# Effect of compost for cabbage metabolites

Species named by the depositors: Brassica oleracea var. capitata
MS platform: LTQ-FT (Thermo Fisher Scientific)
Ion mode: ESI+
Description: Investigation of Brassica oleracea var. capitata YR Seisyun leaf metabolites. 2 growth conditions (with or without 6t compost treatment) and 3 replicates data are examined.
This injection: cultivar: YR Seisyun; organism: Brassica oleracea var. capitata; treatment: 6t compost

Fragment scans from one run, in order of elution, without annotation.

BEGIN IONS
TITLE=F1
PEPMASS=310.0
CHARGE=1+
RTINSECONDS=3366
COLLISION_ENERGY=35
282.0 100
267.9 55
246.1 52
244.1 24
204.1 16
245.2 9
202.0 9
247.1 9
209.1 6
208.1 5
177.1 5
203.5 4
175.1 3
180.1 3
210.2 3
211.2 2
END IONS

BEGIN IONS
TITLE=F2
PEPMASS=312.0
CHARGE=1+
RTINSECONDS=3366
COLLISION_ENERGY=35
284.0 100
246.0 59
269.9 57
248.1 27
203.9 23
283.3 13
247.1 12
206.0 8
210.1 7
177.1 5
211.2 5
249.1 5
242.0 3
179.0 3
209.3 2
208.3 2
END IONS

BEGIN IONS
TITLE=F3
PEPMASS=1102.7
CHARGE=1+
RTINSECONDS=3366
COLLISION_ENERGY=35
665.3 100
666.3 73
1084.7 33
647.3 24
648.3 22
485.3 21
892.3 16
1083.8 16
486.2 16
1044.6 15
1043.5 10
607.2 9
971.4 7
608.3 7
893.4 7
357.2 5
504.3 5
391.2 5
339.2 5
487.3 5
598.3 5
514.3 5
989.3 5
1074.8 5
745.4 4
970.3 4
988.3 4
599.3 4
END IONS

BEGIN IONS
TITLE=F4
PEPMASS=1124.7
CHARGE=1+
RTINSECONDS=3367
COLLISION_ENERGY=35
1065.7 100
1066.6 98
1106.7 27
1105.7 25
995.6 7
994.5 7
1038.6 5
1096.6 4
1095.6 3
1037.6 3
863.7 3
END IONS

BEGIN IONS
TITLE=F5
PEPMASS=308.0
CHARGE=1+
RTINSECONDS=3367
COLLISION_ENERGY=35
280.0 100
244.1 90
265.9 54
202.1 30
245.1 11
209.1 9
175.1 9
208.1 8
180.1 4
238.0 4
223.0 2
END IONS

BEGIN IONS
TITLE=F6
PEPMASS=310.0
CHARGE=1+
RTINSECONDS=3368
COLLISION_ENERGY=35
282.0 100
246.1 52
267.9 51
244.1 26
204.1 15
245.2 9
247.1 8
202.0 7
209.1 5
208.1 4
177.1 4
281.0 4
240.0 3
211.2 3
175.1 3
180.1 2
218.1 2
END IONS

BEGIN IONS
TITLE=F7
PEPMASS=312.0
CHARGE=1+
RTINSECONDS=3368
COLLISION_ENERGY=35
283.9 100
270.0 56
246.1 56
248.0 25
203.9 21
247.1 13
206.0 9
177.2 5
211.1 5
210.1 5
249.1 4
245.2 4
179.1 3
218.1 3
209.4 3
227.0 3
205.1 2
242.0 2
244.1 2
END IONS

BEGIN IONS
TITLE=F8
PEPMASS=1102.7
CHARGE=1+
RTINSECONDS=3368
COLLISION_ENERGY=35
665.3 100
666.3 51
647.3 30
1084.7 29
1083.7 27
485.3 27
486.3 16
1044.5 16
648.4 15
892.4 12
1043.5 12
607.4 10
339.1 9
608.4 5
891.3 5
391.3 5
504.3 4
970.6 4
971.4 4
745.4 4
536.4 4
598.4 3
1074.7 3
988.5 3
632.4 3
834.4 3
989.5 3
893.3 3
END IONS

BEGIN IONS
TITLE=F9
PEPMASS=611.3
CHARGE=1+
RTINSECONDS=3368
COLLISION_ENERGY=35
449.2 100
398.2 86
448.3 44
397.2 42
578.3 30
450.3 25
399.2 22
195.1 14
366.2 12
437.2 11
369.2 10
579.3 9
436.3 8
593.3 6
365.3 5
368.2 5
196.1 5
236.2 5
367.2 4
237.1 4
438.3 3
592.3 3
435.3 2
END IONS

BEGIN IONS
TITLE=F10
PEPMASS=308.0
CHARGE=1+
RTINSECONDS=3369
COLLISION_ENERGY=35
280.0 100
244.0 84
266.0 48
202.0 25
245.2 12
209.2 9
175.0 9
208.1 7
180.1 5
238.1 3
END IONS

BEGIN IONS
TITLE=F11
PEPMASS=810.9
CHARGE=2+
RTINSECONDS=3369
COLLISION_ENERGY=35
736.3 100
737.0 80
680.0 77
1164.6 26
788.1 26
722.6 18
1165.6 16
1065.4 12
793.1 12
666.5 11
793.9 10
665.8 9
1221.6 9
727.7 8
680.9 8
801.6 6
1066.5 6
1222.5 5
994.5 5
1166.5 4
308.2 3
439.1 3
538.4 3
728.7 3
789.0 3
1358.7 2
995.5 2
780.4 2
END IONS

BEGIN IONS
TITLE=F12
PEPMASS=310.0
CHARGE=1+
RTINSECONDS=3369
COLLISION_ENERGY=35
282.0 100
246.1 55
268.0 50
244.1 28
204.0 18
247.1 10
202.1 9
245.1 7
209.2 6
208.2 5
177.1 5
175.0 4
240.0 3
211.1 3
210.1 2
END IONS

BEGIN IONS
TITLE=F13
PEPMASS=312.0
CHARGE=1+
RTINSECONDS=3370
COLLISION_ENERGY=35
284.0 100
246.0 58
270.0 52
248.1 30
203.9 19
247.1 17
283.0 14
206.0 9
269.1 7
210.1 6
211.2 6
249.2 6
177.0 6
209.1 4
182.1 2
208.1 2
204.9 2
282.1 2
179.1 2
END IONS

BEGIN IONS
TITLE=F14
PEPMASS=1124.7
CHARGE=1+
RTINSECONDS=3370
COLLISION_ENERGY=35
1066.6 100
1065.7 65
1106.7 23
1105.8 17
995.6 6
994.6 4
1096.7 4
1038.7 3
1037.7 2
END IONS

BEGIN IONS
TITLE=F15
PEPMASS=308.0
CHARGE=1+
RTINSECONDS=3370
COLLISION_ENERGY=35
280.0 100
244.0 81
266.0 53
202.1 24
245.0 13
209.2 9
208.1 8
175.1 7
180.1 3
216.0 2
238.1 2
END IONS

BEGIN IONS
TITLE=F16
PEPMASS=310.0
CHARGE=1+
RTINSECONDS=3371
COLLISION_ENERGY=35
282.0 100
267.9 51
246.0 47
244.1 27
204.0 16
202.0 11
247.1 6
245.1 6
209.2 6
208.1 5
177.1 5
175.0 3
210.1 3
240.0 3
END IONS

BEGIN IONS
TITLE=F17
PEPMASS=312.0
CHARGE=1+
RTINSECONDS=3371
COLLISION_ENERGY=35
283.9 100
270.0 57
246.1 48
248.1 25
204.1 15
247.1 12
206.1 7
211.1 5
210.1 5
177.0 5
249.1 4
241.9 4
218.0 2
179.1 2
181.9 2
209.1 2
END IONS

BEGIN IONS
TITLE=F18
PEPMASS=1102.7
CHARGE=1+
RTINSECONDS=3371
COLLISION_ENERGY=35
665.3 100
666.3 66
1084.6 48
647.3 28
485.3 23
486.2 22
648.4 21
1044.5 18
1083.6 17
892.5 13
607.3 10
1043.5 9
891.5 8
971.5 6
339.3 6
608.3 5
598.4 5
504.3 4
372.2 4
893.5 4
1074.6 4
970.5 4
745.3 4
989.5 3
487.3 3
988.5 3
632.4 3
834.6 3
END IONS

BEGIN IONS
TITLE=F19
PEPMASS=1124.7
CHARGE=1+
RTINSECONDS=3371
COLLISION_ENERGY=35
1066.7 100
1065.8 78
1106.7 30
1105.7 13
995.7 7
1096.7 7
994.6 6
1038.7 4
1067.7 3
863.8 2
END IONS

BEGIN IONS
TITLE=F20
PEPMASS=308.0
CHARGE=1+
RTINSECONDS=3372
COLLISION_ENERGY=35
280.0 100
244.0 85
265.9 58
202.0 30
245.0 11
175.0 9
209.1 8
208.2 7
180.1 3
238.0 2
216.1 2
223.0 2
END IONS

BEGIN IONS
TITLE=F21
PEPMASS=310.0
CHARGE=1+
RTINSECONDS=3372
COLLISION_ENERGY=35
282.0 100
246.0 55
268.0 53
244.1 29
203.9 19
202.1 10
247.1 8
245.2 7
209.1 6
177.1 5
208.2 5
210.1 3
240.2 3
180.0 2
225.0 2
175.0 2
211.1 2
END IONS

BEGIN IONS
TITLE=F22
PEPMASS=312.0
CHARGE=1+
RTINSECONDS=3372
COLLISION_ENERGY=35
284.0 100
246.1 66
269.9 64
248.0 31
203.9 23
283.2 19
247.1 16
206.2 11
245.3 7
211.1 7
210.1 7
177.1 6
209.1 4
208.1 3
249.1 3
179.1 3
242.1 3
227.0 2
205.0 2
END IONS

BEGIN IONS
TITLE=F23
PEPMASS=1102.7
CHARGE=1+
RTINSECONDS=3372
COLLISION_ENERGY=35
665.3 100
666.3 41
647.3 26
1084.6 23
1083.6 20
485.3 18
1043.4 16
486.4 12
607.3 11
648.3 11
1044.6 10
891.6 9
892.4 8
970.6 6
504.3 5
608.4 5
893.4 5
339.2 5
971.5 4
988.5 4
989.6 3
730.5 3
357.2 2
1074.6 2
391.2 2
514.2 2
END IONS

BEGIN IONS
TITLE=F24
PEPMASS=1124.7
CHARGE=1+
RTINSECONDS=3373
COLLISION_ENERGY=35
1065.7 100
1066.6 90
1105.7 24
1106.7 24
994.6 7
995.7 6
1096.7 4
1095.6 4
1038.6 3
1037.7 3
898.5 3
863.5 2
864.6 2
END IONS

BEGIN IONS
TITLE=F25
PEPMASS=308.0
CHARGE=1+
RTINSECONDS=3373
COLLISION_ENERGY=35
280.0 100
244.1 86
265.9 54
202.0 28
245.1 12
209.2 9
175.0 8
208.1 8
238.0 2
180.1 2
223.1 2
END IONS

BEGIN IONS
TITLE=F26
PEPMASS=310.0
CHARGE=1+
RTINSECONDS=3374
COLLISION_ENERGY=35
281.9 100
246.1 52
267.9 49
244.1 24
204.1 17
202.0 9
247.0 8
245.1 8
209.1 6
208.1 5
177.1 4
211.1 3
240.0 3
225.0 3
210.1 2
175.1 2
180.1 2
END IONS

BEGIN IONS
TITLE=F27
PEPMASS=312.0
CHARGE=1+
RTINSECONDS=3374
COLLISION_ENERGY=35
284.0 100
246.1 62
270.0 42
248.0 33
283.2 21
204.0 20
247.1 18
269.4 14
206.0 10
177.0 7
245.2 6
211.1 6
210.1 5
209.1 4
249.0 4
179.1 3
242.0 3
282.0 2
205.0 2
208.2 2
182.2 2
END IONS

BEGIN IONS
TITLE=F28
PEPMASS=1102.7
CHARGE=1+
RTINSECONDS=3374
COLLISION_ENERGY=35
665.2 100
666.3 60
647.3 27
1084.7 27
485.2 22
648.3 19
1083.6 17
486.2 13
1043.4 13
1044.5 12
607.2 9
892.4 8
339.2 7
891.4 6
608.4 6
971.6 5
632.4 4
391.2 4
746.4 4
487.3 4
514.3 3
504.3 3
357.2 3
619.4 3
598.4 3
834.3 3
372.3 3
1074.7 3
END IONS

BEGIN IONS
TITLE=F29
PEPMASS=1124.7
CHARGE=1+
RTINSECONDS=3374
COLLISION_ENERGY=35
1066.7 100
1065.7 71
1106.7 27
1105.6 17
995.7 7
994.6 5
1038.7 4
1096.7 4
864.5 2
1037.6 2
1095.7 2
END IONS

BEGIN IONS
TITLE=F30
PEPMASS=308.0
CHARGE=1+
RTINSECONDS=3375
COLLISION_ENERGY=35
280.0 100
244.0 83
266.0 52
202.0 30
245.1 11
209.1 10
174.9 7
208.1 6
180.1 3
223.0 3
238.0 3
END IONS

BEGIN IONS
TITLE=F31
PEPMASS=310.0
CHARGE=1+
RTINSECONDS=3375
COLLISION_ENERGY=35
282.0 100
268.0 61
246.1 59
244.0 29
204.0 21
247.1 10
202.1 10
245.2 8
209.2 7
177.1 6
208.2 4
281.1 3
211.1 3
180.0 3
175.1 2
END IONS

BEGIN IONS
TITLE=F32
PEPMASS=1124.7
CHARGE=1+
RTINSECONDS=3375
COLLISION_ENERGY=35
1065.7 100
1066.6 76
1105.7 23
1106.7 20
994.6 8
995.6 5
1095.7 4
1038.7 3
1037.7 3
1096.7 3
863.5 3
END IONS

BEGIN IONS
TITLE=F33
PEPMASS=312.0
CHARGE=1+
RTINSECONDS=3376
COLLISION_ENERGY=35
284.0 100
246.0 59
270.0 48
248.0 31
204.0 17
247.1 12
206.1 7
210.1 7
211.2 6
269.1 5
177.0 4
249.1 4
209.1 3
179.0 3
182.1 2
END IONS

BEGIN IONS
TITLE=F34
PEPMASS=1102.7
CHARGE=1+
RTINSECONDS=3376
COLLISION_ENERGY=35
665.3 100
647.3 29
666.4 25
1083.6 24
485.3 19
1043.4 18
1084.6 18
486.3 12
892.4 11
607.4 11
648.4 9
891.4 8
339.2 7
1044.4 6
504.2 5
988.4 5
745.6 4
970.4 3
632.3 3
598.4 3
372.2 3
1073.4 3
893.4 3
619.3 2
971.5 2
874.6 2
514.3 2
536.2 2
END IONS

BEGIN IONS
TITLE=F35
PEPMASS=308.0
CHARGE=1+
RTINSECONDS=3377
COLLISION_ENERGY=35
280.0 100
244.0 89
265.9 55
202.0 31
245.1 13
209.1 10
175.1 9
208.1 7
223.0 3
216.1 3
180.2 3
238.1 2
END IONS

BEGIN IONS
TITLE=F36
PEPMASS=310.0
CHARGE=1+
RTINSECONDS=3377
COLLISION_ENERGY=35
282.0 100
246.1 60
267.9 55
244.1 31
204.0 20
247.0 8
202.1 8
245.1 8
209.1 7
177.0 5
208.1 5
210.2 4
240.0 3
211.1 3
175.0 3
267.0 3
180.2 2
225.0 2
END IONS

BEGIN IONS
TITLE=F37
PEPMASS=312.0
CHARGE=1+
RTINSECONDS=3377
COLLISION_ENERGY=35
284.0 100
270.0 61
246.1 59
248.1 33
204.0 21
247.1 18
283.1 16
206.1 11
211.0 7
177.1 6
210.1 6
245.1 4
249.1 4
182.2 3
209.1 3
208.1 3
242.0 3
179.0 3
205.1 3
218.1 2
227.0 2
END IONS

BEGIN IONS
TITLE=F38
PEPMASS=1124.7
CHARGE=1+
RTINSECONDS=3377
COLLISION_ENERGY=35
1065.7 100
1066.6 70
1105.7 24
1106.6 18
994.6 7
995.6 6
1095.7 3
1037.7 3
1096.6 3
1038.7 3
863.5 2
END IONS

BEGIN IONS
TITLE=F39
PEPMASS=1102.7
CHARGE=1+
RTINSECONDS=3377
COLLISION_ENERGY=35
665.3 100
666.3 95
1084.7 45
647.3 34
1044.5 27
648.2 23
485.3 21
1083.8 20
486.3 19
1043.8 14
607.3 14
891.8 11
608.4 8
487.3 8
339.1 7
892.6 7
536.3 7
893.3 6
989.5 6
504.4 6
632.4 6
971.6 5
633.3 5
515.4 5
340.2 4
599.3 4
357.3 4
746.6 4
END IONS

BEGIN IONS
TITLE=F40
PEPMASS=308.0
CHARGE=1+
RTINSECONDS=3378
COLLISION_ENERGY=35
280.0 100
244.1 94
265.9 56
202.0 29
245.1 15
175.0 9
209.2 8
208.1 6
238.0 4
180.2 3
223.0 2
216.1 2
END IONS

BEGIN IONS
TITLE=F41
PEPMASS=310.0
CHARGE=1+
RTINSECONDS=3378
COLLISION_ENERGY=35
282.0 100
246.0 59
267.9 57
244.0 27
204.0 12
202.0 8
247.1 7
208.2 6
209.1 5
177.1 4
175.0 4
240.0 3
211.2 3
180.1 2
225.0 2
END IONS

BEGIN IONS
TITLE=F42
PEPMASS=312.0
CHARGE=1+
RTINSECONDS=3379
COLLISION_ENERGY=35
284.0 100
246.1 60
269.9 54
248.1 32
283.2 22
204.1 20
247.1 17
206.1 10
269.2 7
245.2 7
210.1 6
211.0 6
177.0 5
209.1 5
249.1 4
242.1 3
227.0 3
208.1 2
282.0 2
179.1 2
END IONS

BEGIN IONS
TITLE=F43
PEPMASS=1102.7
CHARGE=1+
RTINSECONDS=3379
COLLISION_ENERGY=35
665.3 100
666.3 89
1084.6 54
648.3 33
647.3 31
485.3 27
1044.6 27
1083.6 22
486.4 19
892.4 18
1043.6 13
607.3 10
608.4 10
893.4 10
339.2 8
970.7 7
891.5 7
504.3 6
971.5 6
598.3 5
745.6 5
1074.7 5
487.3 5
357.3 5
875.5 5
514.3 4
746.5 4
536.2 4
END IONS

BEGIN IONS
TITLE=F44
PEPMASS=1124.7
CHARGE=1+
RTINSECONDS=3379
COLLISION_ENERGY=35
1066.6 100
1065.7 93
1106.6 24
1105.7 22
994.6 8
995.6 7
1038.6 4
1096.7 4
1095.6 3
1037.6 3
863.5 2
864.5 2
END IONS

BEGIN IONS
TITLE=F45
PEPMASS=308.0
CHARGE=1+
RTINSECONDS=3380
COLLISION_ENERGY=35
280.1 100
244.1 93
266.0 56
202.1 27
245.1 13
209.1 10
208.1 9
175.0 8
180.2 4
216.1 3
238.0 3
END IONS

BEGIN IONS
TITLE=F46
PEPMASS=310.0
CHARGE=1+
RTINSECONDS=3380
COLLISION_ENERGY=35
282.0 100
268.0 57
246.1 53
244.0 30
204.1 19
202.0 12
247.1 9
209.1 8
177.1 7
245.3 5
208.1 4
240.0 3
180.1 3
210.2 3
211.1 2
END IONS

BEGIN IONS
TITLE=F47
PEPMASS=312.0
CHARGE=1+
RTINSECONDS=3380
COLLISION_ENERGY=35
284.0 100
246.1 59
269.9 50
248.0 29
204.0 18
247.1 14
283.1 14
206.0 8
177.0 6
211.1 6
210.1 5
269.3 5
248.9 4
208.1 3
241.9 3
245.1 2
179.0 2
226.9 2
209.1 2
END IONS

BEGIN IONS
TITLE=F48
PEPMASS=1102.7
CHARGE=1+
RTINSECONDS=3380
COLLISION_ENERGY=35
665.2 100
666.2 46
647.3 32
1084.6 31
485.2 19
1044.6 16
648.4 16
1083.5 16
486.2 16
607.2 10
892.4 10
1043.3 9
339.2 8
989.3 5
504.3 5
893.3 4
632.4 4
608.3 4
514.3 4
746.2 3
599.4 3
633.6 3
487.4 3
891.3 3
876.4 3
834.5 3
598.3 3
971.4 3
END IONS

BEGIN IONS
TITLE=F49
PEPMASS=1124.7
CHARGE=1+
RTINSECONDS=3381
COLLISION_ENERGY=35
1066.7 100
1065.7 75
1106.7 25
1105.7 17
994.6 6
995.6 6
1096.7 5
1038.6 4
1037.6 3
1095.6 3
863.5 3
END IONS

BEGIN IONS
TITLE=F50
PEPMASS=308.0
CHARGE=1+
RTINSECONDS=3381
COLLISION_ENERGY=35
280.1 100
244.0 87
266.0 54
202.0 26
245.0 11
174.9 8
209.2 8
208.1 8
180.1 3
END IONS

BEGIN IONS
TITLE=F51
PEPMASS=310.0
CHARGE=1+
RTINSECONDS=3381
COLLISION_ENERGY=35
282.0 100
246.1 58
268.0 44
244.0 26
204.1 19
247.1 9
245.2 7
202.0 7
209.2 5
240.1 4
208.2 4
177.1 4
218.1 3
182.1 2
180.2 2
END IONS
